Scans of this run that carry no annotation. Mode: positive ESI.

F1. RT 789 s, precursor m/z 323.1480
strong (>30%): 281.0803 323.1506
medium (5-30%): 123.0403 213.0512 253.1465 261.9022 265.1075 279.9163 321.1369 321.1638
weak (<5%): 111.0793 131.0708 155.0838 169.0714 169.0904 175.1595 209.1170 219.1751 233.1521 237.0938 241.0545 244.1395 251.1125 259.0972 263.1222 267.1145 270.0879 273.7692 284.9181 294.0721 295.1259 299.1030 300.0860 305.1347 309.1028 311.1181

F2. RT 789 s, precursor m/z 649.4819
strong (>30%): 649.4803
medium (5-30%): 123.0413 204.1156 254.2148 468.3578 469.3696 646.3273 646.5242 647.3287 647.4948
weak (<5%): 107.0878 130.0870 135.0797 177.1678 185.0596 200.0838 203.9740 205.1195 221.1139 225.0876 259.1410 291.1566 307.1912 311.1786 323.2380 327.0831 349.1893 375.1753 381.1119 383.2006 389.2469 447.3216 450.2759 463.2139 521.4342 647.4393

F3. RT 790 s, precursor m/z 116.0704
strong (>30%): 116.0699
weak (<5%): 92.9469

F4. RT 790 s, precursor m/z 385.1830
strong (>30%): 123.0426 137.0571 197.0764 255.1174 383.1656 383.2067 383.2477 385.1847
medium (5-30%): 120.0586 122.0623 125.0248 125.0564 134.0627 139.0292 151.0721 157.1443 169.0508 177.1701 178.1014 179.0672 181.0832 183.0832 195.0632 198.0780 223.1078 237.1237 243.0651 252.0651 253.1047 257.1039 309.1296 314.1450 339.3485 344.0675 345.2403 354.1855

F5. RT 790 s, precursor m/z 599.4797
strong (>30%): 599.4828
medium (5-30%): 181.0821 369.1950 597.3313
weak (<5%): 123.0429 161.1345 195.1758 209.0771 219.1411 221.2088 236.1429 237.0697 237.1190 244.0577 277.1142 285.1315 291.1551 293.0923 310.0884 311.1525 312.3401 313.1351 318.2083 339.1169 339.1537 340.2409 340.2912 343.2345 353.1938 369.2606 505.2188 510.3229 551.9946 558.2338 596.4200 596.5917

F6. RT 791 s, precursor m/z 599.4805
strong (>30%): 599.4813
medium (5-30%): 345.2421 596.5875 597.3625
weak (<5%): 81.0352 121.0570 125.0203 125.0611 140.1146 184.0923 201.0602 203.1664 209.1110 243.1819 253.1470 261.1861 267.1197 277.1421 326.2121 337.1344 339.1316 341.1664 347.2025 365.1880 427.2296 433.2212 449.2908 580.4438 595.4506 596.2632 596.3412 596.4460 597.2917 597.3221 597.4957 597.5950

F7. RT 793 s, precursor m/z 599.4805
strong (>30%): 599.4783
medium (5-30%): 94.8917 123.0798 153.0495 164.0823 166.0595 184.8898 195.1466 201.0506 219.0959 239.0847 243.1742 244.1756 250.1117 259.0898 271.1186 283.1151 283.1694 295.1509 309.1894 325.1195 337.1667 345.2447 367.2071 368.2288 414.0499 437.2271 481.3447 561.9828 582.2328 596.3140 596.5816 597.3480 597.4279 597.5467 597.5718

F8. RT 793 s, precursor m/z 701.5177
strong (>30%): 575.5092 576.5098
medium (5-30%): 95.0847 109.1044 121.0280 123.0388 123.1159 132.9884 153.0533 181.0795 183.0373 197.0861 198.0526 218.9309 245.2269 251.0882 263.2419 275.1989 293.0670 295.2553 337.1307 349.1613 369.7626 427.1737 427.2781 445.2775 577.5087 618.3358 630.5217 667.1856 683.5173 698.3556 698.5804 699.1666 699.3486 699.5477

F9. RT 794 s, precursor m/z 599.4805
strong (>30%): 599.4813
medium (5-30%): 243.1693 597.3210
weak (<5%): 97.0604 159.0784 167.1476 180.0746 191.0635 191.1044 209.0758 225.0445 225.1131 228.9640 237.1161 244.1798 253.1056 260.0889 265.0950 275.9868 277.1544 281.1252 283.1208 295.1534 299.1092 311.1505 323.2223 353.0879 361.2389 396.2619 401.1502 425.2184 429.0844 444.2917 596.3588 596.5955 597.4314

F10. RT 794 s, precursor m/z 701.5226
strong (>30%): 575.5052 576.5060 701.5325
medium (5-30%): 93.0713 109.0990 123.0417 137.0574 177.0944 183.0487 197.0808 207.1021 209.0744 239.2360 253.0983 263.2476 349.1588 359.0265 373.1817 379.1742 388.3359 429.3841 445.2849 575.2092 577.5070 683.5040 684.5460 699.3536 699.4102 699.4702 699.5832
weak (<5%): 109.0765 313.2628 385.1919 405.1907 575.3376 698.6454

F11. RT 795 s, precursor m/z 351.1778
strong (>30%): 349.1401 349.1926
medium (5-30%): 123.0805 125.0242 151.0308 153.1003 177.0911 181.0827 182.0926 194.0556 197.1493 207.0690 210.0524 212.1018 213.0400 221.0093 221.1122 221.1311 222.9811 229.0855 251.1190 252.2744 259.0938 284.0535 289.1447 291.0834 291.1333 293.1346 293.1874 295.1475 301.0001 305.1332 322.1090 324.0853 326.9549 349.0334

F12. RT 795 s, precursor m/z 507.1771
strong (>30%): 251.0689 265.0847 281.0812 507.1808
medium (5-30%): 82.9443 193.1953 221.1129 229.0859 249.1365 252.0791 253.1429 254.2676 262.1555 264.9480 269.0696 279.1189 282.0823 282.2838 293.1657 299.0920 299.3153 307.1526 310.3038 324.1431 337.2004 339.2178 349.1538 382.8888 405.2781 449.2137 449.2776 467.4756 486.2559 504.3463 504.3819 505.2826

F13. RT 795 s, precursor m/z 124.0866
strong (>30%): 124.0869
medium (5-30%): 115.9612

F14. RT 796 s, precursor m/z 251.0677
strong (>30%): 193.0822 251.0654
medium (5-30%): 107.9685 121.1333 123.0415 176.0994 192.0647 195.0480 196.0632 234.1535 249.1075

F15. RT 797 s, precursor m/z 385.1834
strong (>30%): 123.0397 137.0561 255.1181 383.1642 383.2016 383.3731 385.1848
medium (5-30%): 91.0563 95.0681 115.0731 116.0766 121.1007 134.0582 161.1496 163.1536 171.0327 177.1636 198.0780 209.0816 211.1875 221.1126 233.2209 235.1337 237.1071 239.0994 241.1578 243.1652 254.1429 265.0993 267.1198 271.0939 297.0416 311.1498 313.0809 317.1586 327.1555

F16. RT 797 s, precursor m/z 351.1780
strong (>30%): 123.0416 237.1120 349.1404 351.1748
medium (5-30%): 85.1015 111.0421 121.0684 137.0583 140.1097 149.1315 175.0446 181.0824 193.1023 209.0742 221.1180 236.9244 240.9706 241.7226 242.0487 249.0697 273.1479 275.1620 277.1415 282.0625 282.0876 284.0554 291.2412 293.0899 293.1395 295.1595 305.1724 307.1617 315.1748 322.1035 324.0926 349.1987

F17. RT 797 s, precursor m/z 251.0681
strong (>30%): 251.0699
medium (5-30%): 80.9515 81.0699 98.9029 99.0463 99.0805 113.0586 123.0417 136.0449 175.1162 177.0872 193.0826 196.0670 211.0898 247.9628
weak (<5%): 115.9651 122.0895 195.0969 235.1389

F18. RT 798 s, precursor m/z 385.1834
strong (>30%): 137.0569 243.1756 383.1648 383.3680 385.1860
medium (5-30%): 97.0645 97.0893 107.9715 109.1068 118.0959 121.0617 123.0389 124.0537 153.0410 161.1325 164.0777 165.1654 169.0878 181.0844 183.0724 193.0815 196.1037 197.0787 200.9989 217.1927 237.1149 238.1182 243.0606 255.1168 264.1404 273.2554 311.1459 318.2476 338.3419 345.2423 383.2030

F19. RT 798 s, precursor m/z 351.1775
strong (>30%): 349.1411 351.1828
medium (5-30%): 80.9478 95.0078 120.0522 164.0739 179.1441 193.0762 195.1013 207.0957 209.0807 213.0068 219.1416 223.1311 229.1219 237.1068 239.0536 243.0605 249.1076 251.1314 260.0549 271.0900 275.1186 277.1414 284.0844 287.2733 291.0216 291.1234 291.1597 293.1719 295.1273 307.2274 313.1458 324.0830 327.0155 328.1621

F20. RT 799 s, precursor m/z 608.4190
strong (>30%): 608.4209
medium (5-30%): 123.0456
weak (<5%): 101.0625 106.9675 153.0538 167.0700 177.0571 193.0810 196.1262 223.1267 237.0874 239.0804 264.1697 267.1273 283.1195 293.1094 310.0293 334.2473 336.1840 349.1411 351.1804 353.2585 369.1355 370.2371 377.2669 381.1653 431.1847 449.2068 566.5487 593.5372 605.2665 605.2856 605.3199 605.4861 606.4245 606.4528

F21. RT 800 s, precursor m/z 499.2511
strong (>30%): 123.0417 179.0722 181.0818 311.1473 497.2488 497.3188 499.2520
medium (5-30%): 85.0640 116.0723 117.0779 137.0116 137.0574 137.0966 175.0322 186.0260 193.0900 195.1010 209.0771 213.0545 228.1345 228.8986 237.1074 251.0661 255.1129 259.1031 271.1370 295.1527 311.1841 335.1892 367.1654 368.1956 496.1703 496.2190 496.5101 497.1855 497.3586

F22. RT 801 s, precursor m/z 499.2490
strong (>30%): 123.0430 195.0946 237.1090 251.1297 259.0965 497.2377
medium (5-30%): 125.0219 139.0711 166.0496 169.0828 179.0671 197.1088 197.1627 213.0838 226.9531 229.0728 243.0025 243.9475 249.1536 252.2222 286.0119 295.1419 305.2462 311.1476 329.0870 335.1789 367.3100 369.1892 369.2413 406.9788 423.1928 438.2102 438.2594 455.3576 475.4026 481.2512

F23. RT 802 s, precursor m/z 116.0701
strong (>30%): 116.0698
medium (5-30%): 92.9503

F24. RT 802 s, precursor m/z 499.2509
strong (>30%): 123.0397 181.0812 193.0802 209.0780 243.0647 253.1065 259.0993 278.1108 295.1495 497.2293 497.2742
medium (5-30%): 85.0635 121.0638 137.0549 137.1008 169.8912 188.0901 223.0963 224.1087 237.1033 239.0870 255.1199 291.1621 292.1826 293.1365 308.8911 329.1609 351.1719 369.1976 398.2552 405.9529 408.2509 427.2453 440.1873 486.2675 496.2286

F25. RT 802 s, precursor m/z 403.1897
strong (>30%): 137.0572 211.1001 243.0984 311.1670 334.1105 335.1299 401.1852 401.2823 403.1928
medium (5-30%): 80.9490 129.0896 161.0125 177.0870 181.0854 193.0786 197.0763 203.0723 209.0780 211.1284 213.0611 221.1089 221.1431 244.0782 249.1090 254.9449 255.1181 271.1560 283.1119 291.1953 314.0661 317.1859 320.0952 327.1478 336.1302 337.9204 365.8828

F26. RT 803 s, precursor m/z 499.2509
strong (>30%): 123.0416 179.0731 255.1071 311.1448 497.2367 497.2933 499.2549
medium (5-30%): 96.0889 111.0510 113.0582 123.0796 126.0944 137.0580 139.8411 152.0879 181.0811 182.0874 193.0888 197.0780 198.0816 213.0637 222.1204 224.1285 243.0632 253.1057 277.1696 304.9719 308.1532 335.1904 365.1575 367.1717 369.1987 370.1918 425.2069 426.2252 497.1790

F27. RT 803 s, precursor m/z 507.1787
strong (>30%): 251.0711 281.0822 507.1756
medium (5-30%): 82.9462 89.0632 97.0989 123.0002 127.0884 135.0838 141.0918 155.0903 185.0422 222.9815 236.1381 252.0697 253.1079 265.0825 266.0843 267.1061 275.1641 277.1422 282.0840 288.0948 299.0895 337.1487 352.2150 365.1901 379.1834 405.1997 417.1055 437.2106 451.2252 504.3645 505.2266 505.3014 505.3915

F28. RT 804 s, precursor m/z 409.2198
strong (>30%): 97.0600 123.0403 137.0603 243.0622 281.1343 407.1968 407.2354
medium (5-30%): 115.0729 121.0287 135.1167 141.0558 164.0787 193.0778 197.0764 201.1648 206.0904 215.0507 217.0510 221.9808 241.0341 247.1361 253.1525 263.0008 271.1691 277.1417 281.1018 287.1602 293.6816 309.0659 321.1960 335.2266 336.1962 337.1754 349.1713 350.1866 361.1949

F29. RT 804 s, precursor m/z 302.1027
strong (>30%): 258.0773 287.0825 302.1051
medium (5-30%): 113.0637 137.1441 151.0396 153.9987 163.1471 171.0242 181.0835 186.8875 201.0368 202.0845 205.0364 205.1283 213.0495 214.0167 214.0576 216.9198 243.0994 244.0598 245.1184 259.0892 259.1125 259.9600 269.0740 272.0498 273.0634 284.0529 284.2815 286.0703 288.0823 300.1593
weak (<5%): 175.0474 180.9897 241.0676

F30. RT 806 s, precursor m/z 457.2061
strong (>30%): 123.0421 193.0636 229.0867 253.1063 259.0488 309.1386 455.1738 455.2291 455.2776
medium (5-30%): 82.9451 99.0063 121.1029 122.0679 123.0802 125.0218 125.0636 136.0329 139.0745 153.0565 163.0791 195.1123 202.0344 209.0991 255.1198 265.1471 267.1248 269.1349 280.1587 281.1697 323.1597 325.1682 339.1426 392.2480 403.2750 407.0326 437.7939

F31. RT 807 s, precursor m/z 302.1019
strong (>30%): 258.0793 287.0798
medium (5-30%): 86.0298 121.0907 130.0929 131.0272 177.0917 185.0708 185.0970 189.0559 194.0784 194.8737 205.0716 210.1127 215.0295 217.0721 232.0802 236.8936 239.0563 241.1541 243.0510 243.0974 259.0787 261.1773 269.0642 288.0761 288.1176 289.2229 290.0412 297.8840 298.1777 300.1767

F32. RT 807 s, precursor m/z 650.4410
strong (>30%): 650.4413
medium (5-30%): 123.0427 181.0860 217.1207 267.1212 293.1358 396.2169 397.2185 438.2219 647.3339 647.4388 648.4379 648.5165
weak (<5%): 108.0554 115.9652 197.0751 198.0850 209.0767 221.0819 222.0522 282.1047 287.0820 351.1760 353.1294 377.2686 418.1023 423.3545 430.3688 470.3923 560.7919 591.2144 603.5085 607.5308 633.5447 647.3740 648.1052

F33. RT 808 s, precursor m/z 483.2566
strong (>30%): 123.0423 153.0518 181.0835 209.0732 481.2444 483.2629
medium (5-30%): 155.1097 182.0935 190.0872 190.9036 196.0998 197.0787 198.0902 204.0953 211.0921 221.1387 223.0945 223.1904 227.2236 229.0434 236.1518 239.0902 249.1291 251.0705 251.1077 251.1575 252.0754 269.0947 281.0963 295.1508 303.2692 324.9726 334.1678 345.2374 411.1967 480.1756

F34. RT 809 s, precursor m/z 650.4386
strong (>30%): 650.4409
medium (5-30%): 123.0402 209.0820 227.1660 237.1145 335.1535 341.1866 345.1515 345.2538 357.1278 397.2166 401.1599 420.2127 438.2234 445.3228 449.3926 473.8287 535.4437 647.2932 647.4995 648.4435
weak (<5%): 101.0592 114.1350 119.0830 182.0951 235.1308 239.1735 240.1686 269.0913 279.1750 280.1293 287.1785 311.1544 321.1674 470.4028 605.3754

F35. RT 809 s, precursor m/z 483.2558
strong (>30%): 209.0787 481.2433 483.2529
medium (5-30%): 123.0487 124.0826 131.0473 143.0634 143.9608 145.0982 163.0759 190.0648 207.0941 211.0953 216.0565 220.0220 222.1234 237.1085 243.0988 256.2650 271.1270 293.1884 297.1362 311.1175 333.2392 335.1581 337.1781 339.1687 351.1752 352.0806 369.1769 426.1741 441.1223 441.2047 481.3093 481.3649 481.4000

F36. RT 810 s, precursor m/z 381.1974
strong (>30%): 123.0408 313.1447 379.1750
medium (5-30%): 125.0547 137.0580 153.0531 159.0459 177.0874 187.1116 189.0211 193.0755 198.2361 201.0941 209.0762 211.0722 211.0979 215.0676 217.0499 245.0791 246.0906 248.0892 249.1104 257.0867 267.1641 270.1245 271.0940 281.1129 293.1398 295.1287 311.1536 314.1422 315.1569 323.1518 326.1500 341.0667 379.2396

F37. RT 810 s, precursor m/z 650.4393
strong (>30%): 650.4394
medium (5-30%): 101.0550 115.9647 123.0469 181.0231 195.0965 204.0832 253.1035 255.1217 285.1784 309.1284 322.1559 361.0183 365.1919 393.1440 396.2137 397.2177 417.3027 438.2226 443.2488 461.2306 535.2932 631.6255 647.3254 647.4316 647.5613 648.5405
weak (<5%): 162.1424 177.1184 187.1452 191.1797 237.1449 325.1716 326.1382 348.2161 543.5040

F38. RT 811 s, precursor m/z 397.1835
strong (>30%): 179.1038 181.0885 209.0762 300.0285 395.2055 397.1877
medium (5-30%): 98.0594 119.0832 121.0637 123.0438 137.0567 155.0166 166.0511 182.0868 193.0812 199.1571 205.0845 226.9526 235.0990 237.1078 237.1907 238.1197 255.1100 261.1544 265.1097 267.1214 284.8297 291.0146 307.1551 321.1754 325.1227 330.1443 337.2212 347.1623 379.3174 381.3137

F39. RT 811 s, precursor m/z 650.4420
strong (>30%): 650.4434
medium (5-30%): 123.0421 164.0787 181.0501 253.1445 323.1456 325.9636 345.2467 371.1615 396.2137 397.2256 647.3343 647.3740 647.4159 647.5328 648.3677 648.4596 648.5114
weak (<5%): 93.0674 124.1212 132.9858 153.0525 162.1007 177.0930 271.1711 286.0431 289.0284 364.1438 369.1879 398.1378 586.1662 598.4944 604.4529 647.2486 648.4146 648.7895

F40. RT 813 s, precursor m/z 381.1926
strong (>30%): 123.0415 209.0743 313.1461 379.1756 381.1948
medium (5-30%): 80.0227 137.0570 154.0642 164.9754 169.0585 175.0411 183.0796 197.0759 203.0360 215.0366 215.0703 223.0929 225.1091 227.0684 233.1126 235.1222 245.0315 253.1035 257.0824 263.1621 278.1583 279.1577 289.0611 314.1443 319.1446 319.2288 325.1486 325.2158 343.1892 379.2174 379.2724

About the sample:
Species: Citrus sinensis
Mass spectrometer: maXis 4G
Preparation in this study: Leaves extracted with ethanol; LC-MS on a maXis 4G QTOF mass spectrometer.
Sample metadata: material: leaf; extract: ethanol; method: maXis 4G LC-MS
Dataset: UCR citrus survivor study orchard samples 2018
